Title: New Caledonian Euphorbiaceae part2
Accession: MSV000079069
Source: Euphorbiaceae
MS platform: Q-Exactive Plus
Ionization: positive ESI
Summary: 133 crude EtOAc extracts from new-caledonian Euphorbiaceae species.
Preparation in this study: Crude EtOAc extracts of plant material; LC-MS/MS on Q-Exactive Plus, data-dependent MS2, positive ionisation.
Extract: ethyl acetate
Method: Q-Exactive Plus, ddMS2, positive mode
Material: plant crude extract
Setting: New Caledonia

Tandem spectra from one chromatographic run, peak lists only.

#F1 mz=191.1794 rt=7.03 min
strong (>30%): 191.1794 121.1014 95.0860 135.1169 107.0859 109.1015
medium (5-30%): 69.0705 93.0702 149.1325 81.0704 83.0860 97.1016 123.1167 163.0277 55.0548 136.1200
weak (<5%): 119.0017 67.0548 122.1047 105.9633 133.1013 56.9654 110.1045 79.0547 111.1169

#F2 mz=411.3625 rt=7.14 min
strong (>30%): 95.0860 109.1015 229.1952 121.1013 135.1170 327.0780 81.0704 107.0857 147.1170 189.1637 215.1794 163.1482 119.0858 123.1170 175.1484 393.3515 133.1011 187.1483 149.1324
medium (5-30%): 161.1326 93.0704 203.1800 83.0861 159.1165 69.0705 173.1328 257.2259 105.0702

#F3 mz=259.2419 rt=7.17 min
strong (>30%): 163.1479 259.2418 95.0859 109.1013 149.1323 189.1636 107.0858 135.1168 121.1012 123.1169 203.1792 81.0703 175.1480 69.0704 191.1794 177.1637 97.1015
medium (5-30%): 137.1324 147.1167 161.1322 133.1011 93.0703 119.0856 83.0859 105.0701 217.1949 111.1171 55.0549

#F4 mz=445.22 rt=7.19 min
strong (>30%): 247.0782 302.1335 265.0889
medium (5-30%): 246.0873 245.0614 301.1427 211.0424 266.0612 348.1385 245.0835 252.0815 263.0735 249.0952 95.0856 275.0838 264.0968 248.0821 247.0536 277.0999
weak (<5%): 267.1049 261.0587 81.0703 304.1473 263.0975 300.1361 247.1022 57.0705 221.0638

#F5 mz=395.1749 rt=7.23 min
strong (>30%): 98.0967 311.1168
medium (5-30%): 182.1537 64.0373
weak (<5%): 57.0705 312.1205 81.0703 95.0859 69.0704

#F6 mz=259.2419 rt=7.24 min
strong (>30%): 163.1479 259.2417 95.0858 149.1324 109.1013 189.1635 121.1013 107.0857 203.1792 135.1167 123.1169 81.0703 191.1791 175.1479 177.1638 69.0704
medium (5-30%): 161.1324 137.1323 133.1011 97.1015 147.1167 119.0857 93.0702 83.0859 105.0702 111.1170 55.0548 217.1942

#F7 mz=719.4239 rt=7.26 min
strong (>30%): 719.4233
medium (5-30%): 441.2354 370.1981
weak (<5%): 64.0674 442.2381 94.0266 163.0476 301.1776 663.3601 371.2018

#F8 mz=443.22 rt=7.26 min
strong (>30%): 245.0833 263.0940
medium (5-30%): 273.0895 243.0677 275.1054 264.0659 250.0863 346.1429 259.0618 247.0985 209.0475 265.1096 219.0682 261.0779 246.0868 300.1382 63.9296 302.1536 63.9333 81.0705
weak (<5%): 95.0859 264.0978 232.0759 165.0914 190.0135 260.0340 109.1016 107.0859

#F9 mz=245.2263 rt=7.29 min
strong (>30%): 245.2265 189.1639 175.1483 163.1482 109.1016 95.0860 149.1326
medium (5-30%): 123.1171 161.1326 121.1015 135.1170 107.0859 203.1796 81.0705 147.1169 133.1013 119.0858 69.0705 137.1327 83.0861 105.0703 93.0704 97.1017 57.0706 67.0549
weak (<5%): 55.0549 177.1639 176.1519

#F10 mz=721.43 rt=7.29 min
strong (>30%): 721.4307 442.2395
medium (5-30%): 441.2365 370.1987 371.2014 443.2419
weak (<5%): 94.0269 163.0486 372.2076 344.2220

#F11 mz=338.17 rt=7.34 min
strong (>30%): 189.0055 174.9899 185.0108
medium (5-30%): 191.0007 203.0209 157.0158 170.9948 169.0156 131.0001 167.0365 199.0261 171.0312 183.0312 143.0001 176.9853 225.0416 201.0053 153.0209 155.0000 165.0208 190.0092 187.0061 211.0262 181.0516 179.0361 140.9847 205.0155 186.9897

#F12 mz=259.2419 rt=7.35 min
strong (>30%): 163.1481 95.0859 109.1015 259.2419 149.1325 135.1169 121.1014 189.1638 123.1170 107.0858 203.1793 175.1481 81.0704 97.1015 69.0705 177.1638 137.1325
medium (5-30%): 93.0703 161.1326 83.0860 191.1794 133.1011 119.0857 147.1169 111.1171 105.0702 55.0550 217.1950

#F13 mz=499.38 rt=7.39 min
strong (>30%): 467.3492 399.2863
medium (5-30%): 499.3762 347.2549 194.1276 468.3539 64.8929 400.2921 89.0600 125.0574 126.0652 329.2444 313.2133 261.1828
weak (<5%): 81.0703

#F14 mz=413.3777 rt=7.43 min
strong (>30%): 159.1167 95.0859 81.0703 69.0705 173.1324 105.0702 109.1014 57.0706 161.1323 133.1011 147.1167 395.3664 121.1014 213.1635 71.0861 135.1168 145.1010 107.0859 83.0860
medium (5-30%): 97.1015 85.1017 119.0855 149.1326 123.1168 93.0702 63.9693 201.1630 187.1481

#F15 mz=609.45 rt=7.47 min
strong (>30%): 95.0860 81.0704 67.0549 93.0704 133.1012 109.1016 119.0857 107.0858 63.9983 69.0704 145.1012 159.1167 121.1016 79.0547 171.1167 55.0550 183.1172 197.1323 185.1326 131.0855 57.0706 91.0547 609.4557
medium (5-30%): 147.1167 211.1472 135.1168 199.1483 71.0860

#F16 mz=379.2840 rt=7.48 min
strong (>30%): 81.0704 95.0859 67.0549 109.1016
medium (5-30%): 93.0704 69.0705 107.0860 121.1012 123.1171 83.0861 133.1014 55.0549 57.0707 91.0547 97.1016 79.0547 105.0702 135.1169 147.1171 119.0857 161.1323 137.1325 149.1324
weak (<5%): 71.0862 263.2367 175.1481 89.0601 159.1171

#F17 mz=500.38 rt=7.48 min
strong (>30%): 331.2239 332.2278
medium (5-30%): 500.3765 467.3503 468.3529 81.0704
weak (<5%): 121.1017 111.0420 112.0496 413.3071 93.0701 95.0860 159.1171

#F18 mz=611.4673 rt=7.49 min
strong (>30%): 81.0704 95.0859 93.0702 67.0548 121.1013 107.0858 119.0857 133.1012 109.1014 145.1012 79.0547 147.1168 105.0701 159.1167 131.0855 173.1323 135.1169 161.1326 171.1167 69.0704 259.2056
medium (5-30%): 91.0545 83.0861 55.0549 89.0602 149.1323 185.1321 157.1010

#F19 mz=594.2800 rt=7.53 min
strong (>30%): 533.2546 534.2578 594.2786
medium (5-30%): 461.2301 460.2246 505.2195 462.2358 535.2589
weak (<5%): 447.2132 564.2368 506.2232 492.2538 459.2155 433.2404 473.2331

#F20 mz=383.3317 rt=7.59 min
strong (>30%): 81.0703 255.2104 147.1166 159.1164 109.1013 161.1320 173.1323 95.0859
medium (5-30%): 107.0856 121.1013 145.1010 149.1326 135.1163 93.0703 133.1013 71.0861 99.0807 57.0705 69.0704 67.0548 119.0857 105.0701 185.1322 83.0858 175.1478 123.1167 199.1486 383.3277

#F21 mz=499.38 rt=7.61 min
strong (>30%): 263.1615
medium (5-30%): 345.2394 264.1646 95.0858
weak (<5%): 81.0704 107.0857 119.0852 93.0697

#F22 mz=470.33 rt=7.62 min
strong (>30%): 187.0365
medium (5-30%): 188.0400
weak (<5%): 81.0703 95.0859

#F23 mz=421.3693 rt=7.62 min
strong (>30%): 139.0753 93.0702 403.3566 153.0908 95.0859 83.0859 69.0704 181.1221 195.1372 167.1066 57.0705
medium (5-30%): 89.0602 207.1377 111.0805 71.0861 209.1525 265.2166 97.1013 85.1015 109.1013 111.1168 81.0703 55.0548 121.1013 107.0857 223.1687 127.0749 165.0912

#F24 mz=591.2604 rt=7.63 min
strong (>30%): 591.2598 531.2391
medium (5-30%): 532.2427 487.2493
weak (<5%): 562.2214 89.0600 473.2343 563.2707

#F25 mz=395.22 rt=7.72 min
strong (>30%): 98.0968 311.1170
medium (5-30%): 189.0054 174.9899 182.1538 173.0106 177.0054 158.9949 116.9722 185.0108 145.0155 199.0265 116.9846 203.0211 187.0261 131.0003 181.0523
weak (<5%): 170.9947 95.0860 157.0155 57.0705 167.0361 69.0705 191.0216 81.0703 99.0998 213.0425 312.1193

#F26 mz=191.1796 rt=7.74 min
strong (>30%): 191.1794 121.1014 95.0859 135.1169 107.0859 109.1015
medium (5-30%): 69.0705 93.0703 83.0860 149.1325 81.0704 97.1015 123.1171 55.0549
weak (<5%): 57.0706 122.1047 79.0547 67.0549 96.0892 149.0823 136.1200 133.1012 111.1171 163.1483 135.0811

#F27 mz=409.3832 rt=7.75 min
strong (>30%): 95.0860 109.1015 81.0704 121.1014 149.1325 123.1170 135.1170 107.0858 137.1326 163.1482 69.0705 147.1169 161.1325
medium (5-30%): 191.1793 133.1013 203.1793 93.0703 175.1482 83.0860 119.0857 189.1636 257.2262 217.1950 105.0703 177.1639 67.0549 409.3843 97.1017

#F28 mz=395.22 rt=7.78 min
strong (>30%): 98.0968 311.1171
medium (5-30%): 182.1540 189.0054 173.0107 174.9898
weak (<5%): 95.0860 81.0704 177.0056 158.9950 116.9723 57.0706 312.1206 99.1001 107.0859 147.1173 185.0111 159.1170

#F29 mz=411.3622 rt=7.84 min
strong (>30%): 95.0859 137.1326 81.0704 109.1014 123.1170
medium (5-30%): 107.0860 135.1169 121.1015 149.1325 69.0705 147.1169 161.1324 85.0654 93.0703 119.0857 57.0706 83.0860 67.0549 163.1483 159.1173 105.0702 173.1327 191.1790 191.1063 203.1793 97.1015 175.1480 133.1012

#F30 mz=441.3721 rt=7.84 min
strong (>30%): 95.0859 109.1015 121.1014 149.1325 135.1169 133.1013 147.1168 107.0859 81.0704 161.1326 123.1171 119.0857 203.1795 189.1637 217.1949 137.1326 163.1480 159.1169 69.0705 93.0703 175.1480
medium (5-30%): 205.1586 127.1117 201.1637 187.1483 83.0861 145.1011 57.0706

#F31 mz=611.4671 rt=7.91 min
strong (>30%): 81.0704 95.0860 67.0549 93.0703 121.1014 133.1013 107.0859 145.1012 147.1169 109.1016 159.1170 119.0857 135.1170 105.0702 79.0548 161.1326 131.0855 173.1324 69.0705 171.1170 259.2056
medium (5-30%): 91.0547 55.0550 83.0861 157.1010 185.1325 199.1486 283.2642

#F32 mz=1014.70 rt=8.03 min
strong (>30%): 1014.7012 1013.6982

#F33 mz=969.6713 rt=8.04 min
strong (>30%): 969.6715

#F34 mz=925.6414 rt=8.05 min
strong (>30%): 925.6409

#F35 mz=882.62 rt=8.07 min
strong (>30%): 882.6193
weak (<5%): 63.9344 63.9370

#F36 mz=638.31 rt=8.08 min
strong (>30%): 559.2712 560.2745
medium (5-30%): 473.2333 587.2656 588.2681 485.2342 474.2382 503.2456 459.2127 531.2440 549.2878 486.2453 515.2425 504.2499
weak (<5%): 561.2794 422.2457 499.2112 283.2626 311.2946 460.2208 550.2913 514.2347 500.2157 513.2278 487.2591 472.2275 619.2921 532.2500

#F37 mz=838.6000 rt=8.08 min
strong (>30%): 837.5914 838.5947

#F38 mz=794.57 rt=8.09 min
strong (>30%): 793.5660 794.5692

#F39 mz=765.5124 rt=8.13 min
strong (>30%): 765.5149
medium (5-30%): 95.0859 81.0703 121.1012 109.1015 107.0858 93.0703 149.1328 189.0917 135.1169 105.0703 133.1012 123.1171 147.1169 151.0756 159.1169 67.0547 69.0705 119.0858
weak (<5%): 145.1013 57.0706 161.1327 173.1323 91.0546 83.0860 163.1476 137.1328 89.0602

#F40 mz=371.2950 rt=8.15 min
strong (>30%): 95.0861 81.0705 107.0860 69.0706 57.0707 213.1640 325.2894 109.1016 93.0704 121.1016 83.0861 71.0863 203.1070 133.1014 119.0860 185.1326 105.0704 259.1694 159.1168 145.1012 199.1482 157.1013 97.1015 161.1326 131.0858 149.0599 171.1169 123.1172

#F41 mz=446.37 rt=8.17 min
strong (>30%): 165.0912 164.0833
medium (5-30%): 166.0945 69.0706 205.1226 446.3757 83.0861
weak (<5%): 177.0912 149.0963 55.0550 191.1068 428.3645 163.1120 97.1017 95.0860 57.0707 81.0705

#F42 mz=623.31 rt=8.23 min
strong (>30%): 562.2900 563.2929
medium (5-30%): 462.2362 623.3140 461.2297 534.2550 594.2763 561.2875 460.2208 474.2384
weak (<5%): 535.2580 595.2806 463.2412 488.2536 434.2432

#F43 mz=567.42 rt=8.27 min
strong (>30%): 119.0857 145.1012 133.1012 95.0495 107.0858 105.0702 121.1013 93.0703 159.1168 157.1011 171.1167 131.0856 81.0704 95.0859 109.1014 173.1326 209.1322 143.0856 135.1168 197.1323
medium (5-30%): 147.1169 169.1010 185.1322 183.1168 195.1167 175.1480 161.0962 123.1170

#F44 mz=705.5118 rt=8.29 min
strong (>30%): 705.5078
weak (<5%): 420.2313 419.2249 164.0933 89.0601

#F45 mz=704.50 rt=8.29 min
strong (>30%): 704.4995
weak (<5%): 419.2253 420.2291 89.0600

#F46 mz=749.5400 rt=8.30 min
strong (>30%): 749.5339
weak (<5%): 121.1016 81.0705 95.0861 109.1016 464.2562

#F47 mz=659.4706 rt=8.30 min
strong (>30%): 659.4704
weak (<5%): 375.1994 376.2009 89.0600

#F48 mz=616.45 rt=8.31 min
strong (>30%): 616.4476
weak (<5%): 331.1730 332.1766 89.0601

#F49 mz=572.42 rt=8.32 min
strong (>30%): 572.4215
weak (<5%): 287.1465 288.1501

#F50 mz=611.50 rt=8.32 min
strong (>30%): 311.2947 312.2979
medium (5-30%): 89.0603
weak (<5%): 81.0705 133.0861 95.0860

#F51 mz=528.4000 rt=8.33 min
strong (>30%): 528.3956
weak (<5%): 243.1201
